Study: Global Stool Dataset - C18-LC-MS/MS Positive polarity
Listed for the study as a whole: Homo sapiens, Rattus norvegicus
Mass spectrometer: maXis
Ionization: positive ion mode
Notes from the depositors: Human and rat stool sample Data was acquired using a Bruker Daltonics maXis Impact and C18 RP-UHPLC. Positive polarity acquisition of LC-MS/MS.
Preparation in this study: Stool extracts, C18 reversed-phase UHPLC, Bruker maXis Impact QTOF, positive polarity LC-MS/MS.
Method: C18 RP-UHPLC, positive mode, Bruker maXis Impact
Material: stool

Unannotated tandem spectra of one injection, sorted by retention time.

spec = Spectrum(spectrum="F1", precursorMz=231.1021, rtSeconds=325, msms=[
    (120.0451, 12),
    (131.0606, 10),
    (136.0495, 91),
    (137.0527, 15),
    (145.0392, 12),
    (154.0611, 48),
    (158.0712, 20),
    (159.0538, 15),
    (166.0971, 49),
    (170.0464, 10),
    (176.0792, 10),
    (186.0656, 26),
    (210.0632, 10),
    (211.0637, 21),
    (212.0712, 14),
    (213.0777, 41),
    (217.1078, 25),
    (225.0772, 34),
    (226.0853, 60),
    (227.0921, 100),
    (227.1301, 10),
    (228.0999, 55)
])

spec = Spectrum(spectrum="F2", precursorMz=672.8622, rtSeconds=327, msms=[
    (116.0664, 29),
    (132.0769, 25),
    (136.0717, 24),
    (169.1325, 55),
    (171.1116, 47),
    (187.1084, 34),
    (197.1261, 100),
    (199.1057, 63),
    (201.1249, 29),
    (204.0890, 28),
    (229.1542, 25),
    (236.1353, 26),
    (245.1149, 94),
    (275.1272, 25),
    (296.1967, 31),
    (298.1780, 67),
    (299.1353, 33),
    (299.1761, 31),
    (397.2431, 60),
    (413.2857, 27),
    (475.2118, 39),
    (490.2969, 27)
])

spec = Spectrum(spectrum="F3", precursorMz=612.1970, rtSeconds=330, msms=[
    (141.0172, 2),
    (283.1174, 8),
    (311.1490, 20),
    (312.1520, 4),
    (377.1245, 2),
    (382.3133, 2),
    (393.1208, 11),
    (394.1242, 3),
    (418.3226, 2),
    (436.1643, 100),
    (437.1675, 24),
    (438.1656, 10)
])

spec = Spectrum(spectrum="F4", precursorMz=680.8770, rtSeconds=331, msms=[
    (110.0719, 44),
    (120.0824, 25),
    (136.0746, 20),
    (143.1151, 18),
    (147.0776, 18),
    (163.0399, 18),
    (167.0809, 18),
    (171.0761, 16),
    (183.1488, 24),
    (229.1175, 17),
    (229.1543, 100),
    (230.1547, 26),
    (245.1311, 17),
    (251.1563, 17),
    (261.1605, 18),
    (299.1421, 22),
    (319.2421, 24),
    (355.0848, 17),
    (462.2682, 41),
    (463.2718, 27),
    (464.2690, 20),
    (622.0305, 19)
])

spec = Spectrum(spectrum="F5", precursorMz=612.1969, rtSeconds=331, msms=[
    (141.0165, 5),
    (171.1483, 6),
    (199.1082, 4),
    (199.1438, 7),
    (227.1012, 4),
    (247.1490, 3),
    (283.1157, 8),
    (284.1248, 4),
    (299.1099, 8),
    (301.1464, 4),
    (311.1504, 21),
    (312.1543, 4),
    (342.1787, 5),
    (344.1803, 8),
    (382.3073, 4),
    (393.1235, 13),
    (394.1234, 4),
    (436.1644, 100),
    (436.3430, 4),
    (437.1670, 32),
    (438.1602, 11),
    (583.3273, 7)
])

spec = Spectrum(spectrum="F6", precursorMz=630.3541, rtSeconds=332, msms=[
    (110.0720, 24),
    (133.0841, 6),
    (156.0773, 7),
    (187.1070, 24),
    (200.1420, 10),
    (211.1419, 6),
    (215.1039, 12),
    (223.1524, 6),
    (229.1534, 100),
    (229.1847, 7),
    (230.1559, 20),
    (242.1460, 7),
    (244.0975, 6),
    (251.1472, 12),
    (297.1592, 6),
    (343.1608, 7),
    (347.1716, 6),
    (364.2321, 8),
    (365.1875, 7),
    (458.1863, 11),
    (571.2758, 8),
    (627.1868, 6)
])

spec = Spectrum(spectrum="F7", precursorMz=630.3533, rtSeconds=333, msms=[
    (110.0705, 13),
    (169.0978, 6),
    (183.1469, 8),
    (185.1259, 5),
    (187.1076, 35),
    (188.1077, 8),
    (215.1033, 8),
    (229.1545, 100),
    (230.1577, 15),
    (242.1574, 6),
    (244.0914, 7),
    (272.1743, 6),
    (299.1393, 10),
    (364.2329, 7),
    (458.1900, 10),
    (460.1959, 5),
    (494.2295, 5),
    (525.2800, 5),
    (543.2868, 8),
    (571.2708, 6),
    (572.2893, 6),
    (607.3154, 5)
])

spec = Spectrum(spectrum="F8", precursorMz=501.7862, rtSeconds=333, msms=[
    (118.0882, 32),
    (127.0869, 31),
    (136.0755, 69),
    (155.0822, 68),
    (169.1317, 26),
    (183.1527, 36),
    (185.1648, 71),
    (196.1447, 27),
    (197.1292, 26),
    (211.1417, 25),
    (213.1570, 44),
    (217.1326, 57),
    (218.1414, 28),
    (229.1550, 100),
    (245.1290, 42),
    (257.1851, 28),
    (261.1215, 35),
    (299.1709, 28),
    (376.2226, 25),
    (383.2324, 34),
    (388.1856, 26),
    (499.3430, 28)
])

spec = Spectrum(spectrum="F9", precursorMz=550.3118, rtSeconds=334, msms=[
    (116.0706, 100),
    (117.0751, 26),
    (136.0740, 41),
    (155.0819, 99),
    (183.1483, 67),
    (185.1658, 51),
    (186.1695, 30),
    (211.1464, 43),
    (213.1595, 81),
    (217.1346, 66),
    (233.1280, 32),
    (245.1284, 61),
    (252.1341, 37),
    (261.1255, 45),
    (337.2223, 74),
    (338.2282, 28),
    (365.2180, 44),
    (399.2006, 37),
    (473.1930, 40),
    (474.1974, 38),
    (485.3049, 30),
    (512.2820, 26)
])

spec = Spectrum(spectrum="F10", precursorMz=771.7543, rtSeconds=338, msms=[
    (120.0794, 42),
    (129.1015, 58),
    (159.0877, 29),
    (163.0378, 41),
    (175.1165, 40),
    (177.1014, 100),
    (178.1076, 37),
    (197.1264, 25),
    (205.0975, 93),
    (217.1326, 27),
    (226.1557, 62),
    (229.1588, 25),
    (292.1284, 27),
    (328.1856, 35),
    (341.1804, 32),
    (380.1982, 31),
    (473.1898, 28),
    (473.2713, 100),
    (582.2211, 27),
    (674.7099, 27),
    (751.3301, 26),
    (771.7567, 36)
])

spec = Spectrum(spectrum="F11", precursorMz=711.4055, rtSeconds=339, msms=[
    (120.0808, 12),
    (171.1127, 11),
    (199.1076, 33),
    (227.1020, 51),
    (228.1041, 8),
    (229.1174, 24),
    (247.1268, 11),
    (296.1962, 10),
    (298.1742, 29),
    (299.1775, 14),
    (326.1725, 9),
    (342.1804, 21),
    (344.1808, 100),
    (345.1804, 11),
    (369.2473, 12),
    (397.2459, 34),
    (427.2714, 9),
    (455.2662, 14),
    (472.2899, 8),
    (496.3126, 22),
    (583.3217, 26),
    (584.3271, 11)
])

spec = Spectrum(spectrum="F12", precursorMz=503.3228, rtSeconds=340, msms=[
    (120.0800, 20),
    (160.1331, 23),
    (161.1350, 4),
    (163.0395, 4),
    (183.1479, 9),
    (205.1068, 4),
    (211.1439, 4),
    (217.1325, 4),
    (219.1492, 13),
    (245.1345, 4),
    (247.1420, 6),
    (256.1426, 5),
    (257.1849, 100),
    (258.1888, 14),
    (303.1458, 4),
    (351.6856, 6),
    (402.2100, 4),
    (404.2517, 4),
    (414.1798, 4),
    (425.2082, 11),
    (425.7211, 5),
    (481.7477, 4)
])

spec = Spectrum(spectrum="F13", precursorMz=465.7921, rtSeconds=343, msms=[
    (110.0710, 59),
    (111.0731, 11),
    (138.0636, 9),
    (146.1177, 10),
    (183.1483, 12),
    (200.1388, 11),
    (211.1453, 11),
    (223.1561, 15),
    (224.1578, 9),
    (233.1403, 16),
    (243.1700, 85),
    (244.1738, 11),
    (251.1496, 24),
    (261.1360, 12),
    (279.1448, 10),
    (320.1686, 11),
    (347.1812, 34),
    (348.1789, 13),
    (365.1913, 100),
    (366.1955, 20),
    (374.2155, 9),
    (438.2650, 9)
])

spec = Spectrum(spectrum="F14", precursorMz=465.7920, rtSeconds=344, msms=[
    (110.0713, 82),
    (136.0748, 13),
    (138.0662, 12),
    (146.1159, 23),
    (178.1324, 12),
    (183.1485, 19),
    (200.1380, 20),
    (223.1530, 45),
    (233.1402, 32),
    (243.1706, 84),
    (244.1727, 19),
    (251.1498, 42),
    (261.1359, 20),
    (279.1418, 17),
    (325.1863, 12),
    (330.1561, 20),
    (347.1838, 57),
    (348.1757, 17),
    (365.1914, 100),
    (366.1946, 28),
    (374.2152, 12),
    (461.2818, 12)
])

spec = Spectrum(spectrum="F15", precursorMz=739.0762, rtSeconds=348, msms=[
    (101.0695, 43),
    (129.1058, 26),
    (136.0744, 30),
    (198.0896, 33),
    (199.1147, 23),
    (226.0808, 23),
    (235.1028, 22),
    (242.1464, 25),
    (243.1074, 28),
    (245.1137, 100),
    (287.1408, 27),
    (299.1359, 35),
    (311.1690, 24),
    (342.1785, 36),
    (409.2373, 23),
    (453.2543, 29),
    (455.2698, 47),
    (456.2732, 27),
    (519.2883, 28),
    (537.2960, 46),
    (583.3221, 29),
    (584.3291, 41)
])

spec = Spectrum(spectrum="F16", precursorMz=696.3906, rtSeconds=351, msms=[
    (120.0804, 9),
    (155.1170, 7),
    (195.1127, 8),
    (200.1385, 50),
    (201.1418, 8),
    (217.1314, 8),
    (228.1343, 10),
    (245.1134, 100),
    (246.1155, 10),
    (296.1964, 6),
    (314.1853, 6),
    (342.1798, 21),
    (409.2411, 6),
    (410.2454, 6),
    (427.2685, 8),
    (455.2633, 10),
    (472.2911, 11),
    (555.3274, 7),
    (583.3231, 23),
    (584.3223, 10),
    (620.3409, 7),
    (638.3524, 12)
])

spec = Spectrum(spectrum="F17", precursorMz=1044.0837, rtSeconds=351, msms=[
    (228.1333, 3),
    (242.1500, 3),
    (245.1129, 100),
    (246.1158, 12),
    (308.1953, 5),
    (342.1816, 8),
    (355.1621, 9),
    (373.1705, 10),
    (409.2483, 3),
    (455.2635, 8),
    (456.2699, 4),
    (472.2917, 5),
    (555.3289, 4),
    (583.3228, 28),
    (584.3279, 9),
    (638.3495, 4),
    (682.3867, 4),
    (827.4297, 26),
    (828.4301, 14),
    (829.4334, 5),
    (865.4742, 4),
    (1032.6107, 5)
])

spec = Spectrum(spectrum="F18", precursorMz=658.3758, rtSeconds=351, msms=[
    (120.0805, 23),
    (183.1504, 17),
    (195.1127, 10),
    (197.1278, 16),
    (209.0871, 11),
    (211.1431, 15),
    (217.1317, 20),
    (233.1654, 12),
    (245.1132, 100),
    (246.1177, 19),
    (308.1963, 11),
    (314.1867, 17),
    (342.1804, 33),
    (343.1846, 11),
    (358.2108, 13),
    (427.2661, 16),
    (455.2618, 27),
    (456.2668, 12),
    (472.2948, 18),
    (583.3223, 27),
    (584.3257, 15),
    (638.3494, 10)
])

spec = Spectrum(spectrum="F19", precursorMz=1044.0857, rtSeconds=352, msms=[
    (148.0597, 4),
    (245.1128, 100),
    (246.1164, 13),
    (247.1166, 4),
    (342.1812, 6),
    (355.1602, 6),
    (356.1440, 5),
    (373.1702, 5),
    (409.2448, 4),
    (427.2684, 4),
    (455.2649, 9),
    (472.2896, 5),
    (583.3242, 33),
    (584.3258, 11),
    (585.3257, 5),
    (638.3481, 7),
    (827.4306, 26),
    (828.4331, 17),
    (829.4366, 5),
    (865.4775, 6),
    (1032.6085, 6),
    (1033.6129, 4)
])

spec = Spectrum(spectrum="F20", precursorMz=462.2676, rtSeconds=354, msms=[
    (121.0644, 18),
    (130.0480, 26),
    (158.0829, 18),
    (223.1511, 21),
    (227.1424, 31),
    (255.1222, 21),
    (283.1187, 100),
    (284.1211, 37),
    (285.1296, 19),
    (299.1061, 23),
    (299.1359, 21),
    (311.1497, 72),
    (312.1525, 19),
    (317.2249, 32),
    (337.1472, 18),
    (353.2500, 17),
    (393.1224, 62),
    (394.1251, 17),
    (428.2790, 23),
    (435.1821, 55),
    (436.1849, 25),
    (445.1655, 22)
])

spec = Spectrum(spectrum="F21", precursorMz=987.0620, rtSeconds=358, msms=[
    (148.0594, 5),
    (210.0945, 6),
    (245.1124, 100),
    (246.1146, 19),
    (314.1854, 8),
    (342.1799, 14),
    (355.1583, 8),
    (356.1475, 8),
    (455.2650, 17),
    (456.2653, 6),
    (472.2910, 5),
    (475.1714, 5),
    (486.2660, 6),
    (555.3292, 8),
    (583.3208, 28),
    (584.3271, 15),
    (585.3284, 6),
    (638.3453, 5),
    (751.4360, 11),
    (810.3939, 5),
    (827.4239, 21),
    (828.4374, 12)
])

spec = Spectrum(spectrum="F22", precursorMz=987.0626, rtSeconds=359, msms=[
    (148.0609, 7),
    (211.1445, 6),
    (245.1120, 100),
    (246.1155, 18),
    (247.1208, 7),
    (342.1782, 11),
    (343.1773, 6),
    (355.1606, 9),
    (355.2600, 7),
    (356.1410, 6),
    (455.2686, 15),
    (472.2956, 10),
    (473.2912, 6),
    (555.3264, 5),
    (583.3201, 26),
    (584.3243, 15),
    (621.8731, 7),
    (632.3857, 6),
    (751.4335, 9),
    (827.4308, 24),
    (828.4302, 8),
    (934.5273, 6)
])

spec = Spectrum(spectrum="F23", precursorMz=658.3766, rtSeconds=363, msms=[
    (120.0794, 19),
    (138.0542, 20),
    (183.1459, 19),
    (204.0815, 15),
    (209.0916, 26),
    (211.1429, 31),
    (245.1127, 100),
    (246.1279, 23),
    (253.1121, 15),
    (308.1923, 17),
    (311.1430, 16),
    (319.1910, 16),
    (328.1597, 16),
    (342.1813, 31),
    (358.2140, 16),
    (427.2838, 25),
    (455.2657, 30),
    (475.1719, 21),
    (495.2519, 16),
    (554.2434, 17),
    (583.3223, 33),
    (596.2662, 16)
])

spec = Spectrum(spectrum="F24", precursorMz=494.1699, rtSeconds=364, msms=[
    (147.1136, 13),
    (154.0798, 14),
    (155.0812, 11),
    (157.1039, 15),
    (159.1152, 12),
    (180.0516, 11),
    (227.1400, 22),
    (247.0863, 12),
    (254.0777, 15),
    (271.1117, 13),
    (283.1175, 55),
    (299.1394, 15),
    (311.1502, 94),
    (312.1502, 21),
    (312.1869, 15),
    (337.2531, 19),
    (365.0980, 20),
    (393.1210, 100),
    (394.1262, 13),
    (434.1590, 12),
    (442.2902, 12),
    (494.1674, 59)
])

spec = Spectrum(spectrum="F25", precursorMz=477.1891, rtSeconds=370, msms=[
    (130.0584, 14),
    (213.1684, 18),
    (255.1261, 14),
    (282.1139, 23),
    (283.1198, 55),
    (284.1175, 34),
    (299.1168, 21),
    (299.1387, 22),
    (311.1495, 100),
    (312.1515, 22),
    (339.2239, 17),
    (343.1796, 14),
    (377.1259, 13),
    (392.1317, 24),
    (394.1338, 15),
    (449.1963, 52),
    (450.2009, 25),
    (451.1688, 13),
    (459.1791, 31),
    (460.1805, 21),
    (461.1911, 18),
    (477.1900, 52)
])

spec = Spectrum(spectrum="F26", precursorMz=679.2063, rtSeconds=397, msms=[
    (233.0113, 5),
    (251.0216, 5),
    (269.0325, 5),
    (287.0411, 3),
    (315.0882, 5),
    (333.0994, 4),
    (351.1115, 6),
    (359.0811, 52),
    (360.0854, 10),
    (369.1208, 5),
    (377.0907, 100),
    (378.0930, 18),
    (379.0931, 5),
    (395.1003, 28),
    (396.1041, 7),
    (397.1024, 2),
    (565.1378, 4),
    (679.2042, 22)
])

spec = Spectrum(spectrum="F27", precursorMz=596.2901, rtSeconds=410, msms=[
    (158.9262, 7),
    (176.9247, 7),
    (184.0949, 7),
    (206.0689, 7),
    (236.1249, 7),
    (246.9801, 7),
    (264.0432, 7),
    (277.0978, 7),
    (299.1361, 11),
    (321.1012, 7),
    (343.1129, 10),
    (353.2442, 7),
    (377.1247, 14),
    (430.7613, 8),
    (442.1268, 8),
    (544.2792, 7),
    (560.2645, 8),
    (578.2825, 19),
    (579.2943, 10),
    (580.2871, 8),
    (594.3355, 10),
    (596.2919, 100)
])

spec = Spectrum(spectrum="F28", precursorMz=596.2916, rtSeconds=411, msms=[
    (110.0768, 9),
    (119.0902, 9),
    (161.0986, 8),
    (181.1455, 8),
    (190.1665, 9),
    (191.0474, 8),
    (198.0812, 12),
    (199.2130, 8),
    (206.0831, 8),
    (214.0776, 8),
    (245.0502, 10),
    (248.0934, 9),
    (299.1358, 16),
    (299.2149, 10),
    (300.1354, 10),
    (307.9911, 8),
    (366.1895, 8),
    (461.1986, 9),
    (560.2674, 12),
    (578.2816, 18),
    (594.3340, 15),
    (596.2903, 100)
])

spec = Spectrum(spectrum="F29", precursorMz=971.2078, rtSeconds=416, msms=[
    (136.0759, 38),
    (169.1312, 31),
    (171.0772, 38),
    (183.1479, 100),
    (197.1276, 61),
    (211.1434, 67),
    (219.0790, 51),
    (227.1741, 39),
    (231.1691, 79),
    (232.1717, 46),
    (258.1052, 53),
    (292.1284, 47),
    (310.2113, 32),
    (339.2027, 86),
    (410.2406, 38),
    (441.3051, 33),
    (557.3065, 39),
    (616.3735, 44),
    (656.3019, 41),
    (670.3978, 34),
    (783.4692, 44),
    (921.5363, 33)
])

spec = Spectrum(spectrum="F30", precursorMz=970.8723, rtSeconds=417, msms=[
    (136.0746, 33),
    (169.1335, 100),
    (183.1483, 66),
    (197.1279, 42),
    (211.1442, 55),
    (219.0789, 62),
    (231.1694, 65),
    (247.0726, 35),
    (258.1079, 35),
    (292.1289, 56),
    (324.2253, 27),
    (332.1875, 28),
    (339.2019, 95),
    (344.1264, 56),
    (410.2395, 55),
    (454.2242, 26),
    (489.3025, 28),
    (518.3030, 28),
    (657.3063, 35),
    (670.3876, 26),
    (730.9556, 33),
    (916.4567, 27)
])
